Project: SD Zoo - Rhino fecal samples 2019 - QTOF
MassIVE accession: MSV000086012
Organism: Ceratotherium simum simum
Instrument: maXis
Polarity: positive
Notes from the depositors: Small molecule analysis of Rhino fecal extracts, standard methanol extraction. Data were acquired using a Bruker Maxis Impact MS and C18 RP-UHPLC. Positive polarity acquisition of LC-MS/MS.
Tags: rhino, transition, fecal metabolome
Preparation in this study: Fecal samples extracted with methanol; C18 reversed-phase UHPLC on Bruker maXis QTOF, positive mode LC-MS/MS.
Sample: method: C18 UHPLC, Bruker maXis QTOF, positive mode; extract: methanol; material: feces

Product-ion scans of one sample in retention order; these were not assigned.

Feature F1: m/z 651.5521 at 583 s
(651.5530; 100) (649.5364; 66) (367.2823; 49) (365.2660; 17) (368.2852; 12) (648.5238; 6) (366.2697; 4)

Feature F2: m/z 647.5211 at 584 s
(367.2821; 100) (647.5221; 61) (365.2660; 52) (84.0810; 50) (407.3270; 37) (385.3435; 27) (344.2956; 21) (129.1015; 15)
(130.0861; 11) (408.3291; 11) (147.1119; 11) (322.3087; 9) (368.2851; 9) (366.2697; 9) (645.5536; 9) (386.3458; 7)
(645.5001; 7) (363.2495; 6) (345.2979; 5) (184.0728; 4)

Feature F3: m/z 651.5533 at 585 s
(651.5517; 100) (649.5371; 64) (367.2817; 51) (365.2660; 14) (368.2858; 12) (648.5252; 7) (366.2683; 4) (184.0737; 3)

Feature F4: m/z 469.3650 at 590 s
(469.3662; 100) (237.1105; 27) (209.0774; 26) (123.0409; 25) (195.0994; 16) (467.2508; 14) (193.0829; 13) (295.1503; 13)
(181.0839; 11) (223.0951; 11) (235.1321; 11) (179.0657; 10) (251.1281; 9) (179.1068; 9) (349.2050; 9) (197.0794; 9)
(177.0876; 9) (165.0898; 8) (267.1196; 8) (249.1104; 8) (279.1216; 8) (323.1442; 8) (337.1612; 7) (283.1182; 7)
(341.1591; 7) (153.0487; 7) (239.0891; 7) (121.0629; 7) (137.0574; 7) (281.1310; 7) (163.0733; 6) (224.1010; 6)
(295.1200; 6) (466.2877; 6) (309.1626; 5) (223.1275; 5)

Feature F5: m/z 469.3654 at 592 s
(469.3635; 100) (209.0778; 29) (295.1498; 28) (123.0417; 25) (237.1097; 24) (181.0842; 22) (235.1307; 20) (467.2596; 18)
(251.1239; 16) (179.0693; 14) (193.0830; 13) (195.1003; 11) (137.0569; 11) (279.1573; 11) (223.0965; 10) (179.1059; 9)
(267.1214; 9) (177.0894; 8) (281.1340; 8) (296.1542; 7) (153.0533; 7) (163.0736; 7) (253.1411; 7) (291.1585; 7)
(123.0789; 7) (309.1371; 7) (409.2128; 7) (164.0818; 6) (309.1689; 6) (353.1919; 6) (265.1388; 6) (383.2038; 6)
(165.0499; 6) (279.1214; 6) (221.1166; 5) (349.2003; 5)

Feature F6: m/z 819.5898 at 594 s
(819.5891; 100) (817.5791; 4) (295.1510; 4) (197.0791; 3) (123.0407; 2) (211.0961; 2) (816.5911; 2) (253.1005; 2)
(137.0578; 2) (209.0833; 2) (255.1247; 2) (311.1444; 1) (399.1977; 1) (816.5302; 1) (293.1368; 1) (459.2155; 1)
(191.1039; 1) (381.1898; 1) (649.5366; 1) (323.1443; 1) (817.4097; 1) (237.1085; 1) (296.1536; 1) (181.0840; 1)
(457.2375; 1) (193.0816; 1) (251.1235; 1) (253.1430; 1) (443.1888; 1) (283.1136; 1) (393.2237; 1) (443.2216; 1)
(467.2556; 1) (475.3416; 1) (165.0882; 1) (303.1198; 1)

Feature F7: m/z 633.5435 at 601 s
(633.5419; 100) (631.5325; 65) (351.2860; 41) (630.5143; 15) (352.2900; 13) (349.2696; 11) (123.0410; 8) (181.0856; 6)
(348.2564; 5) (84.0801; 5) (411.3571; 4) (237.1115; 4) (329.1564; 4) (197.0780; 4) (347.2558; 4) (195.0980; 3)
(267.1184; 3) (348.3260; 3) (295.1515; 3) (350.2744; 3) (311.1436; 3) (369.3152; 3) (630.5989; 3) (239.1204; 3)
(369.1858; 3) (211.0929; 3)

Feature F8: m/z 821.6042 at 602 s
(821.6045; 100) (819.5887; 36) (818.5811; 2) (237.1100; 1)

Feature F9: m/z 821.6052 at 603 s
(821.6054; 100) (819.5900; 25) (818.5756; 2) (123.0424; 1)

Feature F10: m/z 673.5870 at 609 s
(409.3427; 100) (411.3597; 97) (84.0809; 70) (671.5237; 50) (670.5566; 44) (673.5905; 44) (348.3251; 43) (130.0858; 37)
(147.1114; 33) (412.3598; 32) (410.3448; 31) (387.2460; 31) (129.1033; 31) (346.3103; 27) (435.2839; 24) (197.0776; 22)
(195.0994; 20) (671.3574; 18) (590.4781; 18) (671.3911; 17) (237.1080; 17) (181.0854; 16) (657.5168; 14) (211.0926; 14)
(348.2523; 14) (329.1553; 14) (209.0751; 13) (123.0412; 13) (309.1649; 12) (653.6283; 12) (327.1450; 12) (295.1482; 11)
(655.5812; 11) (369.1837; 11) (389.2590; 11) (534.4861; 11)

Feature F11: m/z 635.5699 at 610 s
(633.5428; 100) (632.5375; 35) (635.5604; 34) (351.2855; 28) (371.3275; 24) (84.0813; 23) (411.3579; 21) (349.2685; 17)
(348.3248; 12) (308.2949; 12) (130.0856; 11) (129.1011; 10) (372.3276; 8) (352.2889; 7) (412.3639; 6) (295.1512; 6)
(617.5648; 6) (237.1100; 5) (578.5161; 5) (181.0841; 5) (147.1131; 5) (633.4096; 5)

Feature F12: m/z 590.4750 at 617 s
(590.4742; 100) (281.1719; 63) (282.1771; 10) (587.4990; 5) (588.5025; 5) (237.1092; 4) (310.3099; 4) (123.0409; 4)
(197.0779; 3) (587.5437; 3) (305.2453; 3) (169.0473; 3) (587.4548; 3)

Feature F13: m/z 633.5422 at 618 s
(633.5416; 100) (349.2706; 45) (351.2863; 21) (631.5291; 12) (350.2749; 10) (352.2899; 4) (347.2581; 3) (237.1107; 2)
(630.5089; 2) (123.0417; 2)

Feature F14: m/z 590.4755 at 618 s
(590.4750; 100) (281.1724; 60) (587.4990; 22) (588.5032; 20) (587.5428; 11) (123.0418; 10) (197.0800; 10) (181.0831; 10)
(237.1085; 10) (282.1767; 8) (211.0913; 7) (137.0589; 6) (311.1446; 6) (307.2565; 6) (193.0836; 5) (329.1597; 5)
(221.1157; 5) (295.1502; 5) (177.0903; 5) (323.1498; 5) (209.0796; 5) (251.1281; 4) (534.4794; 4) (333.2748; 4)
(179.0693; 4) (267.1312; 4) (195.1039; 3) (307.2213; 3) (587.3143; 3) (310.3118; 3) (333.1614; 3) (293.1292; 3)
(306.2470; 3) (265.1404; 3) (121.0612; 3) (281.1332; 3)

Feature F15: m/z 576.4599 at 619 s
(576.4584; 100) (573.5319; 16) (574.5330; 11) (334.2335; 7) (237.1082; 7) (123.0410; 5) (573.4501; 5) (181.0841; 4)
(251.1239; 4) (255.1183; 4) (193.0817; 3) (137.0594; 3) (335.2315; 3) (197.0778; 3) (573.2941; 3) (195.0990; 3)
(209.0804; 3) (211.0942; 3) (307.1506; 2) (282.2816; 2) (311.1443; 2) (329.1627; 2) (223.0963; 2) (313.1631; 2)
(179.0724; 2) (281.1747; 2) (295.1573; 2) (319.1817; 2) (323.1457; 2) (268.2616; 2) (293.1403; 2) (239.1248; 2)
(235.0990; 2) (269.1340; 2) (138.0630; 2) (165.0873; 2)

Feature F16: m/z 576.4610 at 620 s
(576.4606; 100) (573.5325; 19) (574.5373; 12) (334.2362; 9) (197.0785; 6) (237.1096; 5) (123.0408; 5) (295.1524; 4)
(195.0993; 4) (574.4888; 4) (193.0838; 3) (223.0936; 3) (253.1048; 3) (323.2006; 3) (574.4515; 3) (255.1173; 3)
(181.0847; 3) (329.1579; 3) (573.4266; 2) (271.1148; 2) (573.2917; 2) (573.3913; 2) (179.0672; 2) (251.1272; 2)
(210.0831; 2) (211.0948; 2) (307.1518; 2) (221.1175; 2) (253.1410; 2) (351.1797; 2) (183.0609; 2) (369.1888; 2)
(443.2274; 2) (239.1231; 2) (268.2635; 2) (335.2365; 2)

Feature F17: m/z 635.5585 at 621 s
(635.5583; 100) (351.2873; 48) (633.5424; 36) (349.2719; 17) (352.2895; 11) (350.2769; 3)

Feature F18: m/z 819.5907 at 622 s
(819.5904; 100) (655.5439; 71) (656.5471; 27) (817.5735; 12) (657.5472; 10) (187.0366; 8) (237.1107; 5) (123.0419; 4)
(311.1491; 4) (637.5289; 4) (197.0806; 3) (816.6264; 3) (209.0750; 3) (181.0807; 3) (221.1142; 3)

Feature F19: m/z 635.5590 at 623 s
(635.5582; 100) (351.2874; 49) (633.5430; 18) (352.2906; 10) (349.2716; 8)

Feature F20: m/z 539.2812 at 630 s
(536.2755; 100) (537.2802; 94) (237.1096; 61) (181.0836; 59) (295.1505; 58) (195.0977; 54) (123.0421; 53) (251.1258; 45)
(193.0830; 40) (539.2841; 36) (351.1770; 33) (293.1367; 32) (177.0878; 32) (209.0765; 31) (179.0682; 28) (221.1146; 28)
(235.1306; 25) (311.1439; 23) (309.1658; 23) (307.1530; 21) (279.1235; 20) (239.1253; 19) (253.1072; 19) (267.1204; 18)
(279.1582; 18) (253.1401; 18) (278.2821; 17) (251.0895; 17) (163.0749; 16) (353.1923; 16) (293.1777; 15) (137.0567; 15)
(295.1129; 15) (291.1596; 15) (409.2198; 14) (349.1620; 14)

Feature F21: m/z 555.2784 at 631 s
(237.1091; 100) (123.0419; 63) (295.1547; 47) (193.0841; 46) (195.0997; 39) (553.2862; 39) (181.0836; 37) (251.1279; 31)
(197.0774; 28) (295.1174; 28) (177.0911; 26) (209.0778; 25) (309.1703; 23) (137.0573; 23) (311.1450; 23) (235.1312; 23)
(267.1193; 20) (279.1232; 19) (552.6318; 19) (253.1055; 18) (179.0647; 18) (323.1461; 18) (223.0939; 18) (239.1239; 18)
(367.1755; 17) (291.1580; 17) (293.1689; 16) (553.5510; 15) (553.4379; 15) (238.1133; 14) (211.0942; 14) (353.1950; 14)
(367.2086; 14) (221.1129; 13) (307.1502; 13) (313.1571; 13)

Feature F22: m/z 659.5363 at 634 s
(659.5367; 100) (657.5198; 9) (237.1117; 8) (137.0572; 7) (195.0999; 7) (123.0396; 7) (209.0763; 5) (311.1486; 5)
(463.3508; 4) (197.0800; 4) (179.0679; 4) (181.0850; 4) (604.5258; 4) (323.1453; 4) (385.1898; 4) (341.1540; 3)
(295.1509; 3) (329.1566; 3) (267.1204; 3) (283.1166; 3) (657.4550; 3) (602.5168; 3) (255.1203; 3) (325.1631; 2)
(235.1339; 2) (656.5745; 2) (223.0909; 2) (535.4690; 2) (211.0936; 2) (271.1144; 2) (383.1678; 2) (657.3635; 2)
(251.1274; 2) (193.0816; 2) (656.5330; 2) (461.3316; 2)

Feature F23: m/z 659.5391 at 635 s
(659.5379; 100) (657.5179; 12) (657.5703; 7) (237.1095; 6) (123.0404; 6) (463.3522; 5) (181.0816; 4) (295.1501; 4)
(311.1420; 4) (255.1153; 4) (195.0999; 4) (591.5331; 4) (137.0575; 4) (329.1537; 3) (369.1845; 3) (209.0779; 3)
(267.1227; 3) (223.0935; 3) (385.1893; 3) (657.3702; 3) (351.1735; 3) (323.1449; 3) (641.5136; 2) (337.1613; 2)
(656.5505; 2) (309.1311; 2) (604.5220; 2) (269.1347; 2) (312.1514; 2) (657.3339; 2) (592.5377; 2) (179.0667; 2)
(251.1240; 2) (325.1585; 2) (238.1115; 2) (535.4600; 2)

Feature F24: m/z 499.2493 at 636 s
(123.0411; 100) (237.1106; 82) (235.1320; 49) (195.0986; 47) (295.1519; 45) (181.0836; 42) (193.0832; 40) (251.1247; 39)
(209.0780; 39) (179.0690; 37) (497.2736; 36) (309.1656; 31) (499.2536; 28) (179.1034; 28) (311.1459; 27) (137.0575; 26)
(267.1215; 25) (325.1648; 24) (253.1058; 23) (223.0920; 22) (369.1916; 21) (351.1760; 21) (255.1220; 21) (197.0796; 20)
(165.0500; 19) (249.1100; 19) (163.0742; 19) (293.1353; 17) (121.0614; 16) (177.0850; 16) (251.0892; 16) (279.1518; 15)
(221.1109; 14) (180.0736; 14) (236.1308; 13) (307.1535; 13)

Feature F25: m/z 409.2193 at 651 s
(237.1094; 100) (179.0669; 72) (351.1764; 51) (409.2211; 45) (123.0415; 44) (223.0938; 36) (407.2074; 32) (179.1046; 30)
(177.0904; 25) (349.1634; 25) (221.1156; 23) (193.0838; 23) (407.2400; 22) (291.1574; 20) (349.1972; 20) (209.0787; 20)
(137.0578; 20) (181.0840; 19) (293.1361; 18) (195.0988; 17) (163.0738; 13) (183.0635; 13) (251.1285; 12) (335.1815; 12)
(235.0920; 11) (295.1528; 11) (125.0190; 11) (277.1403; 11) (352.1795; 11) (279.1585; 11) (238.1152; 10) (267.1204; 10)
(191.0689; 10) (219.0966; 9) (379.1722; 8) (347.1807; 8)

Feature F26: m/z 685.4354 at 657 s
(685.4352; 100) (237.1101; 1)

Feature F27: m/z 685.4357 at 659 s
(685.4351; 100)

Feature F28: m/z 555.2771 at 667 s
(237.1089; 100) (123.0418; 83) (181.0846; 67) (295.1518; 46) (311.1453; 46) (287.1938; 45) (195.0989; 43) (209.0788; 38)
(137.0580; 37) (553.2974; 35) (197.0786; 32) (193.0834; 32) (552.6335; 30) (309.1671; 30) (179.0671; 28) (534.5309; 28)
(251.1257; 28) (239.0861; 25) (235.1323; 23) (293.1708; 23) (138.0650; 21) (121.0598; 20) (307.1519; 19) (165.0518; 19)
(253.1047; 19) (367.1734; 19) (325.1639; 18) (151.0723; 17) (267.1206; 17) (255.1216; 17) (293.1327; 16) (158.9648; 16)
(223.0968; 16) (165.0878; 16) (221.1159; 15) (367.2098; 15)

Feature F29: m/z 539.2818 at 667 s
(237.1097; 100) (537.2751; 69) (123.0415; 65) (295.1509; 54) (251.1258; 49) (235.1308; 35) (195.1000; 30) (197.0776; 29)
(351.1767; 29) (181.0813; 28) (209.0789; 27) (536.2727; 26) (293.1350; 24) (137.0573; 24) (307.1519; 23) (179.0689; 22)
(163.0730; 22) (193.0823; 22) (223.0958; 22) (267.1195; 21) (277.1399; 20) (282.2801; 20) (207.0989; 19) (211.0933; 18)
(309.1322; 17) (309.1695; 17) (295.1193; 16) (287.1978; 16) (349.1588; 16) (249.1116; 15) (253.1390; 15) (265.1054; 15)
(311.1430; 14) (353.1920; 14) (177.0887; 14) (153.0530; 14)

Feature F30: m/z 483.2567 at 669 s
(237.1097; 100) (123.0417; 59) (295.1505; 56) (179.0669; 42) (181.0845; 42) (137.0567; 42) (195.0987; 40) (481.2438; 38)
(481.2747; 37) (209.0779; 37) (193.0815; 36) (223.0938; 33) (253.1423; 30) (483.2538; 27) (293.1341; 26) (251.1251; 25)
(177.0870; 23) (353.1938; 22) (309.1671; 22) (251.0899; 21) (235.1314; 21) (311.1471; 20) (351.1761; 18) (325.1590; 18)
(197.0782; 18) (423.1989; 16) (207.1005; 16) (238.1120; 14) (239.0905; 14) (253.1051; 14) (121.0622; 14) (163.0727; 13)
(221.1148; 13) (293.1749; 13) (323.1465; 13) (309.1296; 13)

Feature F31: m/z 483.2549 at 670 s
(237.1090; 100) (123.0415; 70) (295.1524; 51) (181.0817; 46) (195.0973; 43) (481.2380; 40) (481.2791; 37) (209.0792; 32)
(235.1303; 32) (193.0840; 32) (179.0689; 31) (483.2546; 31) (251.1277; 30) (223.0939; 28) (351.1753; 26) (137.0563; 25)
(309.1678; 25) (293.1351; 24) (177.0895; 21) (353.1935; 20) (253.1396; 17) (139.0709; 16) (295.1178; 16) (277.1400; 13)
(311.1456; 13) (267.1180; 13) (197.0791; 13) (221.1125; 12) (335.1805; 12) (423.2342; 12) (249.1127; 12) (393.2283; 12)
(153.0506; 12) (179.1032; 11) (269.1324; 11) (481.4531; 11)

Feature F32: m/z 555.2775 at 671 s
(237.1101; 100) (123.0411; 92) (287.1980; 81) (195.0985; 67) (179.0667; 54) (181.0813; 53) (553.2896; 51) (295.1497; 44)
(193.0825; 38) (235.1275; 38) (552.6396; 38) (209.0779; 35) (223.0916; 33) (137.0573; 32) (301.2127; 31) (253.1414; 30)
(311.1465; 29) (309.1281; 29) (555.2790; 29) (251.1203; 28) (365.1960; 26) (309.1671; 25) (369.1894; 25) (239.0895; 24)
(221.1184; 23) (351.1767; 22) (281.1392; 22) (307.1512; 22) (211.0917; 21) (197.0792; 21) (238.1159; 20) (179.1046; 19)
(553.5384; 19) (495.2892; 19) (265.1035; 19) (367.2062; 18)

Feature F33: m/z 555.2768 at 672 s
(123.0420; 100) (237.1091; 80) (181.0828; 65) (195.0994; 56) (295.1516; 54) (137.0575; 47) (553.3002; 36) (209.0776; 32)
(311.1441; 29) (179.0686; 28) (251.1254; 24) (193.0847; 22) (552.6329; 22) (249.1123; 21) (238.1143; 21) (309.1346; 21)
(235.1319; 20) (197.0771; 20) (223.0945; 19) (381.1857; 19) (307.1504; 18) (367.1754; 18) (177.0890; 17) (253.1412; 17)
(351.1779; 16) (323.1471; 16) (235.0952; 16) (253.1059; 16) (287.1976; 16) (297.1336; 15) (367.2058; 15) (267.1172; 14)
(325.1621; 14) (553.5305; 14) (365.1942; 14) (279.1194; 14)

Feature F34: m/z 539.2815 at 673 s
(282.2805; 100) (237.1093; 25) (283.2845; 19) (299.3068; 17) (295.1500; 17) (281.2953; 16) (123.0414; 15) (181.0824; 12)
(195.1001; 12) (537.2794; 11) (539.2842; 10) (251.1251; 9) (536.2725; 9) (193.0839; 8) (235.1296; 7) (223.0934; 7)
(209.0776; 7) (267.1210; 7) (537.2418; 7) (351.1783; 7) (179.0659; 6) (293.1367; 6) (177.0882; 6) (409.2239; 6)
(137.0576; 5) (295.1151; 5) (353.1898; 5) (311.1483; 5) (197.0780; 5) (253.1369; 5) (277.1421; 5) (369.1845; 4)
(279.1182; 4) (163.0730; 4) (300.3058; 4)

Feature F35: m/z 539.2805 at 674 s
(282.2791; 100) (283.2814; 22) (299.3067; 18) (281.2961; 15) (295.1534; 12) (537.2913; 11) (181.0833; 11) (237.1099; 11)
(123.0418; 9) (539.2835; 9) (195.0988; 7) (193.0845; 6) (179.0697; 5) (235.1295; 5) (300.3069; 5) (251.1259; 5)
(197.0765; 5) (351.1788; 5) (311.1445; 5) (309.1681; 4) (209.0788; 4)

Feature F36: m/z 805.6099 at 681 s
(805.6097; 100) (123.0405; 9) (197.0775; 6) (237.1084; 6) (226.9515; 6) (803.5902; 5) (137.0560; 5) (383.1633; 3)
(283.1183; 3) (179.0714; 3) (369.1918; 3) (181.0832; 3) (425.2025; 3) (195.1003; 3) (441.2101; 3) (295.1497; 3)
(803.4084; 3) (427.2228; 3) (151.0713; 2) (437.2173; 2) (209.0874; 2) (221.1141; 2) (381.1950; 2) (216.9216; 2)
(211.0939; 2) (223.0894; 2) (253.1094; 2) (191.1094; 2) (325.1623; 2) (252.1276; 2) (387.2021; 2) (341.1544; 2)
(421.2274; 2) (159.0372; 2) (459.2181; 2) (193.0845; 2)

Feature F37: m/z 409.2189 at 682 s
(237.1097; 100) (409.2169; 42) (123.0418; 41) (179.0680; 39) (195.0988; 29) (351.1800; 29) (349.1599; 26) (223.0929; 24)
(407.2385; 20) (179.1040; 18) (349.1984; 17) (293.1324; 16) (209.0790; 16) (193.0819; 15) (238.1124; 15) (277.1420; 15)
(221.1140; 14) (163.0718; 14) (407.2028; 14) (177.0902; 14) (235.0916; 13) (295.1516; 12) (335.1822; 12) (291.1569; 11)
(181.0810; 10) (121.0606; 10) (165.0537; 10) (352.1793; 9) (235.1279; 8) (197.0818; 8) (279.1546; 8) (309.1674; 7)
(203.1042; 7) (251.1250; 7) (293.1709; 6) (339.1444; 6)

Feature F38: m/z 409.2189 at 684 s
(237.1105; 100) (179.0683; 50) (409.2150; 45) (223.0955; 36) (407.2068; 35) (179.1051; 30) (195.1000; 29) (351.1760; 26)
(177.0876; 21) (209.0774; 20) (181.0827; 19) (349.1586; 18) (123.0418; 17) (205.0445; 17) (163.0739; 17) (349.2003; 16)
(193.0819; 16) (293.1353; 16) (291.1562; 15) (221.1127; 13) (277.1417; 11) (295.1508; 11) (235.1278; 10) (267.1216; 10)
(307.1503; 8) (279.1543; 8) (197.0785; 8) (251.1234; 8) (137.0573; 8) (165.0507; 8) (183.0621; 7) (341.1548; 7)
(263.1236; 7) (407.1699; 7) (211.0939; 7) (335.1866; 7)

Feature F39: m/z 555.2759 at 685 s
(123.0422; 100) (237.1102; 86) (195.1001; 56) (181.0848; 54) (295.1500; 48) (193.0823; 40) (251.1249; 37) (137.0579; 36)
(552.6329; 35) (209.0794; 33) (179.0675; 33) (311.1452; 28) (553.2969; 26) (177.0862; 25) (267.1187; 23) (221.1137; 23)
(367.1742; 22) (253.1419; 22) (163.0726; 21) (253.1050; 21) (235.1277; 20) (307.1508; 20) (158.9622; 19) (251.0883; 19)
(369.1909; 19) (553.3358; 18) (211.0945; 18) (296.1524; 17) (255.1164; 17) (223.0955; 16) (197.0782; 16) (207.0975; 16)
(555.2678; 15) (293.1370; 15) (183.0628; 14) (309.1284; 14)

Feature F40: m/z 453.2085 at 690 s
(123.0418; 100) (209.0773; 85) (237.1075; 72) (267.1219; 67) (181.0808; 59) (195.0963; 55) (179.0672; 53) (295.1526; 53)
(193.0828; 51) (312.3640; 50) (279.1541; 50) (121.0622; 50) (251.1257; 49) (453.2109; 48) (183.0617; 48) (187.0356; 48)
(235.1310; 48) (281.1317; 47) (451.2255; 46) (163.0737; 45) (451.2539; 44) (450.4073; 41) (223.0938; 41) (393.2199; 39)
(221.1151; 38) (451.4162; 34) (179.1038; 33) (265.1031; 33) (450.2520; 32) (165.0504; 31) (137.0587; 29) (191.0666; 27)
(164.0792; 27) (325.1616; 27) (197.0781; 26) (211.0892; 25)
